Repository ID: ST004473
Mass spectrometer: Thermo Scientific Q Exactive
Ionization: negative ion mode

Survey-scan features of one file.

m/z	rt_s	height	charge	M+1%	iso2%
189.077	776	3.9e4	-	-	-
158.043	778	3.4e5	-	-	-
222.036	778	2.2e5	1	7	-
102.056	778	1.6e5	-	-	-
294.013	778	1.3e5	-	-	-
400.132	778	1.0e5	-	-	-
293.029	778	8.5e4	-	-	-
140.033	778	8.1e4	-	-	-
168.028	778	7.7e4	-	-	-
353.050	778	7.3e4	-	-	-
282.057	778	7.0e4	-	-	-
341.095	778	6.3e4	-	-	-
309.068	778	4.4e4	-	-	-
287.086	778	4.1e4	-	-	-
123.902	779	3.7e5	-	-	-
281.073	779	2.6e5	1	10	-
125.900	779	1.7e5	-	-	-
125.899	779	1.2e5	-	-	-
180.051	779	1.0e5	-	-	-
116.035	779	7.5e4	-	-	-
303.131	779	7.1e4	-	-	-
176.010	779	6.3e4	-	-	-
175.061	779	5.2e4	-	-	-
127.897	779	5.1e4	-	-	-
89.926	779	4.5e4	-	-	-
99.009	779	4.4e4	-	-	-
275.056	779	4.1e4	-	-	-
216.028	779	3.8e4	-	-	-
232.925	779	3.7e4	-	-	-
147.947	779	3.7e4	-	-	-
295.024	779	3.5e4	-	-	-
242.098	781	1.2e5	-	-	-
334.064	781	7.7e4	-	-	-
174.008	781	7.6e4	-	-	-
422.114	781	6.8e4	-	-	-
296.009	781	6.4e4	-	-	-
300.002	781	4.8e4	-	-	-
363.077	781	4.8e4	-	-	-
276.040	781	4.3e4	-	-	-
159.023	781	4.1e4	-	-	-
113.061	781	3.8e4	-	-	-
292.017	782	3.4e5	-	-	-
462.115	782	2.8e5	1	19	-
197.568	782	2.0e5	-	-	-
235.954	782	1.4e5	-	-	-
140.963	782	1.0e5	-	-	-
141.071	782	8.8e4	-	-	-
278.001	782	7.9e4	-	-	-
144.067	782	4.7e4	-	-	-
202.029	782	4.1e4	-	-	-
149.047	782	3.9e4	-	-	-
125.097	782	3.6e4	-	-	-
175.050	782	3.5e4	-	-	-
131.035	784	8.7e4	-	-	-
185.082	784	6.1e4	-	-	-
314.931	784	6.0e4	-	-	-
192.911	785	3.7e5	-	-	-
538.100	785	2.5e5	-	-	-
285.002	785	2.4e5	-	-	-
196.904	785	1.2e5	-	-	-
147.030	785	1.2e5	-	-	-
130.135	785	1.1e5	-	-	-
203.023	785	9.2e4	-	-	-
203.056	785	8.6e4	-	-	-
379.041	785	8.2e4	-	-	-
216.019	785	6.3e4	-	-	-
133.051	785	4.8e4	-	-	-
114.020	785	4.1e4	-	-	-
164.035	785	3.6e4	-	-	-
137.892	786	6.6e4	-	-	-
116.969	786	6.1e4	-	-	-
115.004	786	5.1e4	-	-	-
159.103	786	4.0e4	-	-	-
128.072	786	3.7e4	-	-	-
89.052	786	3.5e4	-	-	-
178.963	788	3.7e5	-	-	-
195.927	788	3.4e5	-	-	-
196.932	788	3.3e5	-	-	-
79.957	788	3.1e5	-	-	-
260.840	788	3.0e5	-	-	-
314.877	788	2.8e5	-	-	-
118.010	788	2.2e5	-	-	-
218.905	788	1.7e5	-	-	-
132.900	788	9.6e4	-	-	-
98.987	788	8.4e4	-	-	-
612.829	788	7.6e4	-	-	-
528.950	788	7.4e4	-	-	-
409.001	788	6.8e4	-	-	-
122.022	788	6.6e4	-	-	-
232.883	788	5.8e4	-	-	-
338.855	788	5.5e4	-	-	-
236.971	788	5.4e4	-	-	-
254.949	788	5.1e4	-	-	-
178.951	788	4.8e4	-	-	-
458.804	788	4.1e4	-	-	-
120.938	788	3.6e4	-	-	-
245.097	789	2.4e5	-	-	-
197.885	789	1.9e5	-	-	-
456.808	789	1.8e5	-	-	-
492.879	789	1.1e5	-	-	-
156.927	789	9.7e4	-	-	-
215.010	789	6.5e4	-	-	-
173.082	789	5.9e4	-	-	-
322.830	789	5.5e4	-	-	-
130.051	789	5.4e4	-	-	-
226.830	789	5.1e4	-	-	-
112.040	789	5.0e4	-	-	-
198.884	789	4.8e4	-	-	-
135.895	791	2.0e5	-	-	-
283.044	791	2.0e5	-	-	-
358.841	791	1.7e5	-	-	-
294.831	791	1.1e5	-	-	-
175.937	791	1.0e5	-	-	-
320.828	791	1.0e5	-	-	-
198.881	791	1.0e5	-	-	-
248.973	791	7.8e4	-	-	-
478.790	791	7.0e4	-	-	-
143.916	791	6.8e4	-	-	-
576.757	791	5.9e4	-	-	-
319.828	791	4.8e4	-	-	-
270.925	792	3.4e5	-	-	-
216.854	792	2.4e5	-	-	-
238.891	792	2.1e5	-	-	-
88.988	792	2.0e5	-	-	-
135.045	792	1.9e5	-	-	-
343.898	792	1.7e5	-	-	-
218.942	792	1.2e5	-	-	-
130.134	792	1.1e5	-	-	-
141.070	792	1.1e5	-	-	-
254.912	792	9.0e4	-	-	-
116.969	792	8.7e4	-	-	-
181.938	792	5.9e4	-	-	-
210.992	792	5.0e4	-	-	-
312.856	792	4.7e4	-	-	-
89.051	792	4.2e4	-	-	-
380.823	792	4.1e4	-	-	-
125.036	792	4.0e4	-	-	-
316.890	792	4.0e4	-	-	-
137.987	792	3.8e4	-	-	-
152.002	792	3.7e4	-	-	-
133.014	793	3.3e5	-	-	-
217.976	793	3.0e5	-	-	-
285.002	793	2.6e5	-	-	-
196.903	793	2.4e5	-	-	-
103.040	793	2.0e5	-	-	-
173.986	793	2.0e5	-	-	-
273.883	793	2.0e5	-	-	-
200.945	793	2.0e5	-	-	-
166.015	793	2.0e5	-	-	-
116.921	793	1.8e5	-	-	-
155.976	793	1.8e5	-	-	-
100.934	793	1.8e5	-	-	-
196.904	793	1.8e5	-	-	-
161.914	793	1.7e5	-	-	-
260.873	793	1.6e5	-	-	-
165.019	793	1.6e5	-	-	-
132.923	793	1.5e5	-	-	-
259.982	793	1.2e5	-	-	-
314.931	793	1.2e5	-	-	-
237.953	793	1.1e5	-	-	-
176.895	793	9.4e4	-	-	-
122.025	793	9.1e4	-	-	-
177.903	793	7.9e4	-	-	-
113.926	793	6.7e4	-	-	-
189.041	793	6.6e4	-	-	-
274.880	793	6.6e4	-	-	-
175.025	793	5.2e4	-	-	-
136.893	793	5.1e4	-	-	-
173.009	793	4.7e4	-	-	-
205.072	793	4.7e4	-	-	-
117.919	793	4.6e4	-	-	-
191.056	793	4.2e4	-	-	-
284.920	793	4.0e4	-	-	-
95.976	793	3.7e4	-	-	-
221.053	795	9.4e4	-	-	-
116.888	795	8.8e4	-	-	-
127.051	795	7.3e4	-	-	-
214.039	795	5.4e4	-	-	-
341.985	795	4.9e4	-	-	-
249.987	795	4.8e4	-	-	-
282.948	795	4.3e4	-	-	-
401.023	795	4.3e4	-	-	-
265.011	795	3.8e4	-	-	-
167.044	795	3.7e4	-	-	-
259.091	796	2.2e5	-	-	-
304.135	796	2.2e5	-	-	-
292.017	796	1.3e5	-	-	-
156.028	796	1.0e5	-	-	-
158.939	796	8.5e4	-	-	-
195.089	796	6.8e4	-	-	-
245.997	796	5.2e4	-	-	-
106.041	798	2.0e5	-	-	-
203.029	798	1.2e5	-	-	-
118.092	799	1.2e5	-	-	-
74.004	799	1.0e5	-	-	-
74.045	799	9.3e4	-	-	-
129.019	799	6.5e4	-	-	-
159.023	799	4.2e4	-	-	-
104.001	801	2.2e5	-	-	-
223.985	801	1.2e5	-	-	-
267.058	801	5.7e4	-	-	-
245.967	801	5.6e4	-	-	-
226.103	801	5.3e4	-	-	-
245.076	802	3.9e5	1	7	-
101.024	802	2.3e5	-	-	-
159.971	802	7.2e4	-	-	-
203.961	802	6.1e4	-	-	-
166.036	804	6.4e4	-	-	-
218.006	804	6.3e4	-	-	-
105.032	804	6.1e4	-	-	-
372.991	804	4.6e4	-	-	-
289.116	804	3.7e4	-	-	-
290.119	805	3.9e5	-	-	-
278.001	805	3.9e5	-	-	-
189.013	805	3.8e5	-	-	-
144.028	805	1.9e5	-	-	-
106.040	805	1.0e5	-	-	-
253.042	805	1.0e5	-	-	-
191.069	805	5.6e4	-	-	-
279.998	805	4.9e4	-	-	-
200.023	805	4.2e4	-	-	-
126.017	805	3.8e4	-	-	-
351.010	805	3.6e4	-	-	-
208.020	806	1.7e5	-	-	-
234.976	806	1.2e5	-	-	-
130.040	806	9.8e4	1	17	-
140.964	806	9.6e4	-	-	-
231.982	806	9.0e4	-	-	-
458.192	806	6.2e4	-	-	-
275.024	806	6.1e4	-	-	-
268.042	806	5.0e4	-	-	-
248.013	806	5.0e4	-	-	-
159.894	808	1.3e5	-	-	-
188.018	808	8.6e4	-	-	-
88.998	808	4.3e4	-	-	-
202.004	808	4.2e4	-	-	-
214.049	809	1.3e5	-	-	-
158.893	809	8.6e4	-	-	-
159.993	809	3.5e4	-	-	-
290.024	809	3.5e4	-	-	-
162.893	811	2.0e5	-	-	-
104.069	811	1.5e5	-	-	-
237.871	811	1.4e5	-	-	-
300.193	811	1.0e5	-	-	-
164.895	811	7.9e4	-	-	-
202.026	811	7.8e4	-	-	-
204.904	811	3.7e4	-	-	-
240.871	812	2.1e5	-	-	-
316.117	812	1.8e5	-	-	-
160.893	812	1.6e5	-	-	-
156.895	812	1.4e5	-	-	-
238.870	812	1.4e5	-	-	-
234.872	812	1.2e5	-	-	-
130.135	812	9.3e4	-	-	-
141.071	812	9.2e4	-	-	-
242.080	812	8.7e4	-	-	-
161.894	812	8.2e4	-	-	-
239.872	812	7.9e4	-	-	-
242.873	812	7.9e4	-	-	-
346.056	812	7.8e4	-	-	-
116.112	812	6.3e4	-	-	-
171.006	812	5.2e4	-	-	-
89.051	812	4.2e4	-	-	-
132.982	814	2.0e5	-	-	-
127.015	814	1.2e5	-	-	-
236.871	814	7.2e4	-	-	-
118.927	815	2.4e5	-	-	-
90.971	815	1.5e5	-	-	-
135.895	815	1.5e5	-	-	-
194.993	815	8.2e4	-	-	-
100.926	815	6.4e4	-	-	-
166.082	815	3.7e4	-	-	-
102.020	817	6.6e4	-	-	-
130.034	817	6.2e4	-	-	-
161.914	817	4.5e4	-	-	-
149.047	817	3.9e4	-	-	-
407.090	818	1.7e5	-	-	-
116.888	818	1.2e5	-	-	-
194.819	818	7.9e4	-	-	-
116.970	818	6.7e4	-	-	-
129.050	818	5.7e4	-	-	-
359.125	819	5.3e4	-	-	-
366.963	822	6.3e4	-	-	-
238.898	822	5.5e4	-	-	-
132.030	822	4.1e4	-	-	-
300.991	825	1.4e5	-	-	-
280.043	825	5.3e4	-	-	-
116.889	825	5.2e4	-	-	-
194.820	825	4.4e4	-	-	-
388.024	825	3.9e4	-	-	-
120.012	827	2.3e5	-	-	-
354.958	827	1.4e5	-	-	-
523.004	827	8.5e4	-	-	-
130.041	827	7.4e4	-	-	-
151.985	827	7.2e4	-	-	-
259.023	827	6.2e4	-	-	-
382.995	827	3.6e4	-	-	-
278.982	828	2.4e5	-	-	-
284.099	828	1.5e5	-	-	-
215.033	828	1.1e5	-	-	-
343.002	828	9.9e4	-	-	-
501.023	828	9.7e4	-	-	-
298.115	828	8.3e4	-	-	-
356.953	828	7.7e4	-	-	-
99.009	828	7.4e4	-	-	-
74.007	828	4.1e4	-	-	-
240.014	828	3.6e4	-	-	-
97.029	828	3.5e4	-	-	-
87.009	829	2.6e5	-	-	-
240.016	829	9.2e4	-	-	-
130.134	829	8.9e4	-	-	-
125.024	829	8.7e4	-	-	-
141.070	829	8.7e4	-	-	-
286.177	829	7.0e4	-	-	-
544.986	829	6.6e4	-	-	-
201.038	829	5.3e4	-	-	-
283.030	829	5.2e4	-	-	-
86.025	829	5.1e4	-	-	-
276.973	829	4.7e4	-	-	-
361.008	829	3.9e4	-	-	-
263.039	829	3.7e4	-	-	-
217.030	829	3.7e4	-	-	-
320.048	834	5.4e4	-	-	-
453.075	834	4.6e4	-	-	-
228.090	834	4.0e4	-	-	-
229.094	835	3.6e5	-	-	-
415.142	835	2.6e5	-	-	-
412.167	835	1.9e5	-	-	-
389.126	835	1.7e5	-	-	-
593.173	835	1.0e5	-	-	-
458.192	835	1.0e5	-	-	-
615.156	835	8.7e4	-	-	-
472.208	835	5.5e4	-	-	-
471.085	835	5.3e4	-	-	-
391.124	835	4.8e4	-	-	-
495.174	835	4.6e4	-	-	-
311.097	835	4.2e4	-	-	-
251.076	835	4.1e4	-	-	-
355.154	835	4.0e4	-	-	-
352.146	837	2.9e5	-	-	-
96.977	837	1.7e5	-	-	-
435.153	837	1.4e5	-	-	-
335.139	837	1.4e5	-	-	-
418.150	837	4.4e4	-	-	-
375.132	838	6.8e4	-	-	-
538.183	843	3.8e4	-	-	-
94.951	844	9.0e4	-	-	-
208.935	847	5.6e4	-	-	-
141.071	854	8.2e4	-	-	-
121.014	854	5.9e4	-	-	-
116.112	854	4.8e4	-	-	-
95.010	856	1.0e5	-	-	-
155.064	856	3.7e4	-	-	-
156.999	857	1.0e5	-	-	-
121.031	857	4.7e4	-	-	-
313.172	863	2.2e5	1	6	-
156.944	863	5.1e4	-	-	-
156.999	865	9.7e4	-	-	-
106.041	868	2.2e5	-	-	-
130.041	868	5.1e4	-	-	-
95.010	869	1.1e5	-	-	-
107.036	869	4.2e4	-	-	-
156.999	870	9.8e4	-	-	-
244.130	870	6.5e4	-	-	-
121.014	872	6.5e4	-	-	-
116.035	872	5.9e4	-	-	-
258.921	873	4.4e4	-	-	-
95.010	875	1.1e5	-	-	-
198.954	875	7.3e4	-	-	-
130.134	875	6.4e4	-	-	-
116.111	875	4.4e4	-	-	-
181.010	879	3.1e5	-	-	-
94.951	879	1.1e5	-	-	-
116.035	879	5.7e4	-	-	-
121.014	879	5.5e4	-	-	-
232.979	881	1.8e5	-	-	-
154.940	881	4.0e4	-	-	-
95.011	885	9.5e4	-	-	-
155.947	887	8.4e4	-	-	-
201.020	891	3.7e4	-	-	-
341.178	894	1.5e5	-	-	-
336.899	894	5.1e4	-	-	-
194.940	895	4.4e4	-	-	-
116.035	897	5.3e4	-	-	-
188.939	898	9.5e4	-	-	-
276.932	898	4.5e4	-	-	-
313.172	900	1.9e5	-	-	-
174.955	900	9.6e4	-	-	-
254.961	900	5.5e4	-	-	-
173.957	901	1.5e5	-	-	-
232.925	901	1.5e5	-	-	-
130.135	901	6.0e4	-	-	-
116.112	901	4.0e4	-	-	-
340.924	901	3.9e4	-	-	-
155.064	901	3.7e4	-	-	-
94.951	902	1.1e5	-	-	-
130.040	902	5.9e4	-	-	-
121.014	903	7.2e4	-	-	-
144.975	903	6.7e4	-	-	-
95.010	904	1.1e5	-	-	-
